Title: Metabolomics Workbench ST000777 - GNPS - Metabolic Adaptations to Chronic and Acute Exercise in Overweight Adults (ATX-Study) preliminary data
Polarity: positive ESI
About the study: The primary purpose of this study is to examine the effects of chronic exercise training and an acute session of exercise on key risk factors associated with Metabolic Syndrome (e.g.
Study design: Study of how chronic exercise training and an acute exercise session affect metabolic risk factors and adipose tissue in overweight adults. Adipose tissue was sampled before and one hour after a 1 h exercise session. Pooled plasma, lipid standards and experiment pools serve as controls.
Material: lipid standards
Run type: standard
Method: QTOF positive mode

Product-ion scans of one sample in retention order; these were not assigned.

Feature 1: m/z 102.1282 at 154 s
mz: 60.0463; 60.0842; 74.0987; 102.1297
norm. int.: 31; 15; 1; 100

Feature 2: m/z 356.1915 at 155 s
mz: 57.0727; 165.0853; 227.1274; 234.9165; 235.9127; 283.1732; 339.2266; 356.1946
norm. int.: 9; 36; 100; 9; 19; 21; 6; 85

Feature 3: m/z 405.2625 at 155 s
mz: 194.9259; 222.8815; 238.9193; 239.1517; 241.0259; 256.9608; 282.8989; 342.9973; 405.2593
norm. int.: 8; 8; 10; 7; 9; 11; 2; 8; 100

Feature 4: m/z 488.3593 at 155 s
mz: 277.2165; 359.2060; 471.3281; 471.3524; 488.3624
norm. int.: 7; 24; 23; 4; 100

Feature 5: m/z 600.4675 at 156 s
mz: 133.0870; 415.2548; 522.2306; 600.4592
norm. int.: 19; 72; 7; 100

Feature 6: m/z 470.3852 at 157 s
mz: 88.1133; 347.9341; 410.0430; 470.3896
norm. int.: 23; 9; 5; 100

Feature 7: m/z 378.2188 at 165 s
mz: 105.0707; 171.9213; 182.0920; 182.1124; 236.9384; 256.9602; 256.9828; 257.9734; 279.0976; 289.8543; 317.9872; 318.0249; 363.1944; 378.2191
norm. int.: 1; 1; 5; 3; 2; 12; 2; 11; 8; 1; 2; 2; 4; 100

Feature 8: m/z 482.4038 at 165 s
mz: 100.1139; 465.2979
norm. int.: 12; 100

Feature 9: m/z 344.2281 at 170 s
mz: 98.9856; 152.0685; 153.0668; 174.9917; 215.0226; 228.0940; 229.1055; 239.9140; 251.0004; 251.0372; 251.0560; 327.0105; 327.0792; 327.2076
norm. int.: 39; 5; 3; 29; 4; 6; 5; 3; 32; 4; 2; 58; 100; 7

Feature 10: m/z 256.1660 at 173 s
mz: 89.0623; 105.0359; 113.9480; 113.9831; 127.0941; 133.0882; 154.9773; 163.0721; 170.0781; 195.9506; 239.1478; 256.1625
norm. int.: 20; 17; 18; 8; 4; 7; 13; 13; 5; 12; 100; 5

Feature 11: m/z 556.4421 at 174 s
mz: 133.0857; 177.1129; 207.0299; 209.0266; 223.0648; 224.0624; 225.0617; 266.0275; 266.9963; 268.0032; 268.9943; 281.0525; 282.0509; 283.0450; 297.0810; 355.0673; 356.0742; 357.0696; 371.1018; 371.2239; 372.1048; 373.1000; 447.1176; 521.1310; 521.1568; 539.1603; 539.4130; 556.4435
norm. int.: 4; 3; 11; 8; 14; 7; 14; 4; 12; 5; 16; 12; 11; 11; 4; 20; 16; 55; 41; 16; 27; 100; 11; 6; 6; 10; 7; 85

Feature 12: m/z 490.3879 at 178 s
mz: 55.0597; 83.0870; 88.1091; 100.1125; 149.0190; 342.0074; 391.2799; 455.3335; 473.1320; 473.3239; 473.3546; 490.3833
norm. int.: 1; 5; 3; 36; 4; 8; 6; 4; 4; 3; 3; 100

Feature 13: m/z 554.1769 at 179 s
mz: 73.0497; 207.0327; 223.0631; 266.9979; 281.0512; 297.0828; 315.0974; 341.0221; 355.0713; 371.1031; 445.1230; 491.9586; 503.1284; 519.1379; 537.1489; 554.1792
norm. int.: 3; 14; 23; 19; 23; 5; 3; 4; 59; 100; 3; 3; 2; 6; 11; 31

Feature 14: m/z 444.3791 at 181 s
mz: 59.0618; 89.0649; 102.1341; 121.0610; 133.0859; 147.0816; 177.1232; 209.1223; 217.9636; 233.1940; 309.2157; 310.2136; 315.1810; 324.2270; 384.0154; 427.3074; 427.3781; 444.3798
norm. int.: 10; 5; 4; 4; 6; 3; 3; 4; 11; 11; 14; 15; 43; 3; 5; 100; 8; 56

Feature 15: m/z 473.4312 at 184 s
mz: 78.0407; 88.1117; 91.0524; 121.0634; 122.0704; 128.9513; 133.0903; 165.0938; 166.0948; 166.1046; 207.0278; 228.1324; 233.1847; 278.2062; 278.2391; 309.2137; 310.2125; 315.1809; 316.1825; 346.1897; 383.2500; 399.2404; 413.2654; 428.3002; 428.3191; 473.4366
norm. int.: 4; 68; 6; 13; 16; 17; 4; 17; 13; 6; 5; 10; 5; 8; 16; 43; 38; 44; 96; 9; 39; 7; 100; 34; 36; 21

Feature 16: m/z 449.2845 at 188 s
mz: 59.0608; 104.9911; 315.2303; 367.2806; 389.2688; 449.2885
norm. int.: 4; 5; 6; 100; 19; 48

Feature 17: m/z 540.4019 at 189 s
mz: 88.1165; 327.1981; 367.2911; 372.9752; 406.1575; 480.2334; 540.4007
norm. int.: 9; 6; 4; 9; 9; 100; 29

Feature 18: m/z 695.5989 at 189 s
mz: 350.3114; 351.3087; 580.5399; 695.6019
norm. int.: 3; 100; 12; 37

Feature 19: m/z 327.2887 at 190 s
mz: 57.0701; 57.0755; 77.0413; 80.9728; 98.9841; 152.0601; 153.0710; 174.9925; 215.0175; 233.0406; 250.9967; 251.0401; 309.1646; 327.2914
norm. int.: 1; 1; 2; 2; 31; 6; 3; 18; 3; 4; 16; 4; 2; 100

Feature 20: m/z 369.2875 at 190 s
mz: 197.1332; 369.2866
norm. int.: 3; 100

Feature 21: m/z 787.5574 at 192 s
mz: 309.2126; 367.2797; 383.2391; 383.2616; 401.2522; 441.8594; 443.2614; 475.2781; 635.4872; 653.4954; 653.5175; 727.5464; 787.5621
norm. int.: 23; 3; 2; 3; 4; 2; 100; 2; 10; 5; 7; 30; 91

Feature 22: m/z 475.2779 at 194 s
mz: 88.1148; 256.9627; 354.9229; 363.1735; 370.9623; 414.9398
norm. int.: 23; 81; 12; 12; 83; 100

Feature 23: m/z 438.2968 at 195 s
mz: 113.0004; 169.0260; 421.2723; 438.2998
norm. int.: 10; 51; 100; 30

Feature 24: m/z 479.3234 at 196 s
mz: 59.0633; 88.1129; 89.1175; 298.8836; 359.0145; 374.9650; 477.7958; 479.3279
norm. int.: 14; 15; 3; 1; 1; 1; 1; 100

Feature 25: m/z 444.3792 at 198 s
mz: 59.0621; 59.0673; 89.0595; 133.0895; 185.1166; 277.2111; 310.2197; 315.1826; 427.3008; 444.3821
norm. int.: 6; 3; 3; 6; 4; 17; 10; 65; 100; 56

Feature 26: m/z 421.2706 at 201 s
mz: 112.9248; 112.9995; 169.0259; 180.9777; 198.9602; 214.9530; 240.9916; 253.2564; 254.9905; 256.9611; 257.0006; 257.0282; 262.9786; 272.9500; 275.0056; 298.9389; 300.9206; 300.9868; 317.0463; 338.9678; 339.0026; 360.9228; 361.0484; 421.2709
norm. int.: 2; 22; 73; 2; 5; 4; 2; 2; 3; 5; 18; 3; 3; 2; 2; 2; 4; 5; 3; 14; 2; 1; 6; 100

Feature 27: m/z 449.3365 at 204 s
mz: 59.0631; 362.2220; 449.3362
norm. int.: 25; 1; 100

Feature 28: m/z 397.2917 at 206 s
mz: 59.0652; 154.9371; 155.0311; 173.0401; 174.9176; 194.9257; 216.9465; 216.9544; 232.9520; 232.9736; 234.9025; 256.9632; 274.9599; 276.8800; 277.0010; 277.0750; 285.1708; 336.9258; 397.2953
norm. int.: 1; 6; 9; 20; 18; 5; 15; 5; 13; 11; 8; 19; 23; 3; 6; 3; 22; 6; 100

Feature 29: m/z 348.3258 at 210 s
mz: 88.1134; 98.9841; 113.0592; 174.9904; 176.9882; 183.9904; 228.0203; 252.9949; 254.9933; 276.8969; 331.0029; 348.3249
norm. int.: 3; 44; 11; 9; 24; 3; 2; 25; 16; 5; 100; 51

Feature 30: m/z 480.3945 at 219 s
mz: 88.1131; 89.1174; 223.0640; 281.0569; 372.9770; 420.2483; 480.3969
norm. int.: 48; 25; 2; 2; 2; 3; 100

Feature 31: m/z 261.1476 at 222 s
mz: 54.9907; 98.9755; 99.9797; 139.0036; 140.0043; 140.9621; 141.0040; 158.9996; 159.0240; 159.0338; 160.0366; 172.9435; 200.0602; 200.9445; 200.9725; 201.0597; 203.0810; 222.8090; 222.9196; 227.1987; 250.0906
norm. int.: 24; 100; 21; 27; 14; 16; 38; 17; 17; 6; 29; 24; 6; 26; 26; 19; 13; 14; 20; 28; 7

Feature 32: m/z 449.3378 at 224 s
mz: 59.0621; 449.3387
norm. int.: 39; 100

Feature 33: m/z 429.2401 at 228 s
mz: 102.1242; 103.1329; 165.0856; 176.9691; 271.1499; 306.9296; 308.9109; 324.0316; 384.9050; 410.9335; 429.2410
norm. int.: 4; 1; 1; 2; 3; 2; 9; 3; 1; 3; 100

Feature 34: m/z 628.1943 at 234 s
mz: 73.0480; 207.0335; 223.0626; 241.0692; 267.0005; 281.0489; 297.0799; 297.0941; 341.0215; 353.9386; 355.0690; 371.1010; 389.1110; 429.0823; 445.1169; 593.1498; 611.1649; 628.1979
norm. int.: 3; 9; 21; 4; 20; 20; 5; 3; 13; 2; 83; 100; 4; 17; 34; 8; 4; 72

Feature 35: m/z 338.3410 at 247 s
mz: 59.0608; 69.0726; 84.0854; 88.0782; 88.1157; 100.1102; 102.0935; 171.1358; 196.1433; 237.1162; 255.1308; 256.2611; 279.1910; 280.1014; 321.2190; 338.3423
norm. int.: 1; 1; 4; 2; 1; 2; 4; 2; 3; 2; 2; 45; 2; 2; 3; 100

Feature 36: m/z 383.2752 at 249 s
mz: 112.9168; 130.9318; 172.9791; 200.9315; 216.9667; 218.9212; 218.9379; 234.9785; 256.9945; 260.9933; 262.9317; 322.9901; 338.3448
norm. int.: 13; 68; 31; 17; 18; 18; 18; 30; 6; 13; 19; 100; 37

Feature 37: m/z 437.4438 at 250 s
mz: 59.0580; 88.1132; 149.0235; 150.0279; 167.0330; 168.0387; 256.9660; 392.2834; 437.4474
norm. int.: 11; 33; 93; 4; 9; 13; 88; 100; 84

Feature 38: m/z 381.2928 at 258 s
mz: 98.9788; 112.9196; 154.9318; 158.9552; 172.9454; 172.9778; 200.9741; 213.1279; 214.9554; 214.9932; 215.0247; 216.9361; 216.9715; 217.0027; 232.9950; 238.9246; 255.1487; 258.9731; 258.9858; 260.9231; 260.9605; 276.9955; 280.0866; 296.1886; 298.9557; 320.9407; 320.9729; 321.0165
norm. int.: 9; 8; 20; 8; 100; 10; 9; 12; 16; 70; 7; 54; 14; 9; 10; 10; 8; 8; 10; 28; 91; 21; 24; 8; 5; 14; 35; 6

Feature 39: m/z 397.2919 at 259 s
mz: 59.0611; 88.1143; 128.9552; 155.0309; 173.0368; 173.0459; 186.9570; 214.9140; 216.9486; 230.9657; 232.9088; 232.9529; 256.9612; 258.9084; 258.9420; 265.1087; 274.9176; 274.9476; 276.9268; 276.9496; 285.1632; 318.8467; 336.9100; 337.0072; 338.9668; 339.0065; 353.0125; 397.2941
norm. int.: 2; 6; 4; 12; 2; 6; 2; 2; 8; 2; 2; 4; 10; 6; 13; 3; 4; 6; 4; 19; 4; 1; 3; 11; 10; 3; 7; 100

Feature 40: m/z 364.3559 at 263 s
mz: 238.1236; 304.1186; 329.2021; 364.3581
norm. int.: 8; 3; 3; 100

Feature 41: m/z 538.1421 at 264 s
mz: 207.0316; 223.0645; 281.0507; 297.0833; 299.0602; 415.8869; 521.1178; 538.1486
norm. int.: 47; 52; 93; 10; 21; 4; 31; 100

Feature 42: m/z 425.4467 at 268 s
mz: 57.0718; 88.0753; 88.1149; 89.0656; 407.2509; 425.4420; 425.4522
norm. int.: 3; 10; 100; 2; 4; 33; 7

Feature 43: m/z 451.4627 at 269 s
mz: 59.0645; 88.1144; 88.1244; 102.1293; 114.0657; 114.0899; 308.1623; 389.2592; 391.2642; 451.4663
norm. int.: 15; 7; 4; 5; 4; 7; 15; 13; 100; 23

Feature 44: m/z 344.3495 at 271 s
mz: 89.0609; 98.9852; 133.0846; 152.0621; 153.0684; 174.9916; 215.0256; 233.0367; 250.9989; 251.0484; 327.0080; 327.0779; 327.2043; 344.3513
norm. int.: 2; 15; 3; 4; 4; 10; 7; 2; 15; 2; 34; 91; 15; 100

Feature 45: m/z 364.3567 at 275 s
mz: 69.0720; 80.9469; 88.1176; 199.9731; 201.1179; 235.1124; 241.0259; 242.0202; 281.1911; 282.2809; 304.0277; 329.2465; 336.2449; 364.3546
norm. int.: 3; 1; 2; 2; 13; 4; 5; 5; 3; 5; 1; 6; 6; 100

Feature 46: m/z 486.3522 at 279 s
mz: 87.0444; 88.1128; 121.0683; 165.0903; 217.9619; 217.9707; 304.0043; 321.9506; 329.1626; 365.9550; 366.0049; 425.9627; 425.9962; 426.0542; 467.8797
norm. int.: 4; 93; 9; 38; 37; 6; 15; 15; 31; 24; 81; 17; 9; 100; 36

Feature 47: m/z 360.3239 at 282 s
mz: 85.0316; 88.1122; 98.9776; 105.0346; 127.0389; 128.9515; 145.0488; 156.9549; 163.0752; 214.9550; 240.9803; 277.0751; 277.1620; 299.9330; 300.0381; 300.2089; 325.1616; 343.0970; 343.1161; 343.1595; 360.3207
norm. int.: 4; 9; 2; 18; 3; 3; 11; 2; 100; 5; 5; 2; 2; 3; 4; 5; 3; 10; 3; 30; 93

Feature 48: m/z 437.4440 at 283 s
mz: 71.0821; 88.1136; 100.1101; 102.1264; 149.0233; 150.0228; 150.0342; 167.0347; 168.0358; 198.1451; 217.0476; 256.9634; 256.9999; 271.0654; 279.1570; 280.1677; 316.9747; 317.0241; 317.1042; 350.3300; 374.8758; 377.1707; 377.1899; 391.2960; 392.2904; 420.3101; 420.3319; 437.4477
norm. int.: 3; 43; 6; 3; 47; 4; 10; 14; 3; 3; 5; 50; 3; 5; 7; 10; 2; 17; 7; 19; 6; 4; 10; 6; 82; 9; 6; 100

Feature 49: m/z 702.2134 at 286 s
mz: 73.0494; 147.0651; 149.0436; 207.0314; 221.0854; 223.0629; 265.0207; 266.9980; 281.0516; 297.0839; 315.0904; 324.9845; 341.0171; 355.0697; 371.1015; 389.1192; 415.0410; 429.0890; 445.1216; 463.1304; 503.1099; 519.1414; 651.1380; 667.1776; 685.1987; 702.2131
norm. int.: 2; 1; 1; 5; 2; 10; 2; 12; 16; 7; 3; 1; 22; 47; 44; 1; 2; 30; 33; 2; 2; 4; 1; 11; 2; 100

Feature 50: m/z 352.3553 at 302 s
mz: 59.0638; 84.0812; 86.0985; 88.1140; 149.0237; 155.0807; 231.9239; 279.0931; 310.1756; 335.2805; 352.3569
norm. int.: 2; 1; 1; 5; 2; 1; 4; 7; 2; 5; 100

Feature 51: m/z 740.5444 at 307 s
mz: 88.1123; 350.3379; 740.5484
norm. int.: 11; 15; 100
